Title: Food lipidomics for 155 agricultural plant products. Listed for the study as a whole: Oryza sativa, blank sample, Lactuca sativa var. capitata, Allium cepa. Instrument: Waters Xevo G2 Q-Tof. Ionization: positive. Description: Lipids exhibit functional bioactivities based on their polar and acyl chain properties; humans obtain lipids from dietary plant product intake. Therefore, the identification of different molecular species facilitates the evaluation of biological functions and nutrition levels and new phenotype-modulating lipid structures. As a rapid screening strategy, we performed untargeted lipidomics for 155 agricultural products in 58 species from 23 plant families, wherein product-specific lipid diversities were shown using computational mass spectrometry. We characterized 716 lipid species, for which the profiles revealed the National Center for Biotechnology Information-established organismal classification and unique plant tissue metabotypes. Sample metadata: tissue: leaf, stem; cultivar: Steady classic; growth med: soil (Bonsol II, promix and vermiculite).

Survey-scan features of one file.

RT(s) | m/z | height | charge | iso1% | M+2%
393 | 895.5247 | 3.7e2 | - | - | -
393 | 637.5647 | 3.5e2 | - | - | -
393 | 638.6006 | 3.3e2 | - | - | -
393 | 844.6695 | 3.0e2 | - | - | -
393 | 568.4292 | 4.2e2 | - | - | -
394 | 785.5630 | 4.5e2 | - | - | -
395 | 1077.8384 | 8.5e2 | - | - | -
395 | 1462.9546 | 8.3e2 | - | - | -
395 | 614.5696 | 3.6e2 | - | - | -
395 | 715.5082 | 5.0e2 | - | - | -
395 | 595.4905 | 3.4e2 | - | - | -
395 | 780.5560 | 9.7e2 | - | - | -
395 | 874.5694 | 7.5e2 | - | - | -
395 | 908.5222 | 4.8e2 | - | - | -
395 | 1078.8588 | 4.2e2 | - | - | -
395 | 883.5209 | 3.5e2 | - | - | -
395 | 844.5964 | 3.3e2 | - | - | -
396 | 884.7135 | 1.5e3 | 1 | 55 | -
396 | 392.2895 | 5.7e2 | - | - | -
396 | 1460.9528 | 4.7e2 | - | - | -
397 | 884.7244 | 1.3e3 | - | - | -
397 | 784.6456 | 8.6e2 | - | - | -
397 | 857.6726 | 5.4e2 | - | - | -
397 | 844.6510 | 4.2e2 | - | - | -
397 | 690.5037 | 1.4e3 | - | - | -
397 | 856.6899 | 8.0e2 | - | - | -
397 | 169.1322 | 6.7e2 | - | - | -
397 | 897.7076 | 3.6e2 | - | - | -
397 | 850.6096 | 3.2e2 | - | - | -
397 | 689.4977 | 3.2e2 | - | - | -
397 | 1464.9895 | 3.0e2 | - | - | -
397 | 1076.8440 | 1.3e3 | - | - | -
397 | 862.7574 | 1.1e3 | - | - | -
397 | 885.5462 | 8.8e2 | - | - | -
397 | 149.0249 | 7.0e2 | - | - | -
397 | 1446.9318 | 6.4e2 | - | - | -
397 | 149.9294 | 4.8e2 | - | - | -
397 | 713.4938 | 4.7e2 | - | - | -
397 | 575.5038 | 4.5e2 | - | - | -
397 | 634.4876 | 3.9e2 | - | - | -
398 | 786.5970 | 5.8e2 | - | - | -
398 | 1467.9197 | 4.8e2 | - | - | -
398 | 1445.9346 | 4.1e2 | - | - | -
398 | 866.7042 | 3.6e2 | - | - | -
398 | 281.2508 | 3.5e2 | - | - | -
398 | 691.5126 | 8.0e2 | - | - | -
398 | 581.4714 | 7.4e2 | - | - | -
398 | 397.3824 | 7.2e2 | - | - | -
398 | 588.5676 | 4.1e2 | - | - | -
398 | 413.7964 | 3.4e2 | - | - | -
399 | 587.5762 | 1.4e3 | - | - | -
399 | 582.4636 | 3.6e2 | - | - | -
400 | 739.6885 | 1.5e3 | 1 | 19 | -
400 | 780.5439 | 1.3e3 | 1 | 37 | -
400 | 862.7431 | 1.1e3 | - | - | -
400 | 1464.9679 | 9.3e2 | - | - | -
400 | 894.5461 | 9.0e2 | 1 | 54 | 28
400 | 627.5606 | 5.8e2 | - | - | -
400 | 1460.9231 | 4.7e2 | - | - | -
400 | 868.6778 | 3.4e2 | - | - | -
400 | 930.7881 | 3.4e2 | - | - | -
400 | 681.6027 | 3.0e2 | - | - | -
401 | 567.4418 | 4.9e2 | - | - | -
401 | 627.5732 | 3.4e2 | - | - | -
401 | 886.5398 | 3.1e2 | - | - | -
401 | 759.5707 | 1.0e3 | - | - | -
401 | 170.1296 | 1.0e3 | - | - | -
401 | 567.4642 | 4.4e2 | - | - | -
401 | 338.3361 | 3.2e2 | - | - | -
401 | 809.5469 | 3.1e2 | - | - | -
401 | 551.4118 | 3.0e2 | - | - | -
401 | 782.5722 | 1.2e3 | - | - | -
401 | 784.5823 | 8.5e2 | - | - | -
401 | 892.5333 | 8.1e2 | - | - | -
401 | 781.5514 | 7.8e2 | - | - | -
401 | 664.6556 | 7.1e2 | - | - | -
401 | 928.7627 | 4.1e2 | - | - | -
401 | 580.5686 | 4.1e2 | - | - | -
401 | 624.6205 | 3.5e2 | - | - | -
401 | 595.5895 | 3.4e2 | - | - | -
401 | 908.5063 | 3.3e2 | - | - | -
401 | 595.4792 | 3.2e2 | - | - | -
401 | 573.4795 | 3.1e2 | - | - | -
401 | 1027.8177 | 1.2e3 | 1 | 42 | -
401 | 681.6164 | 7.1e2 | 1 | 49 | -
401 | 588.5835 | 5.6e2 | - | - | -
401 | 279.1546 | 4.6e2 | - | - | -
401 | 808.5391 | 3.2e2 | - | - | -
401 | 1025.8323 | 3.1e2 | - | - | -
401 | 899.7215 | 3.1e2 | - | - | -
402 | 784.5711 | 1.1e3 | - | - | -
402 | 712.4878 | 1.1e3 | - | - | -
402 | 884.7018 | 8.6e2 | - | - | -
402 | 554.4346 | 7.9e2 | - | - | -
402 | 947.7556 | 6.0e2 | - | - | -
402 | 930.6164 | 6.0e2 | - | - | -
402 | 129.1012 | 5.5e2 | - | - | -
402 | 874.5533 | 4.8e2 | - | - | -
402 | 778.5286 | 3.1e2 | - | - | -
402 | 1463.9811 | 1.3e3 | - | - | -
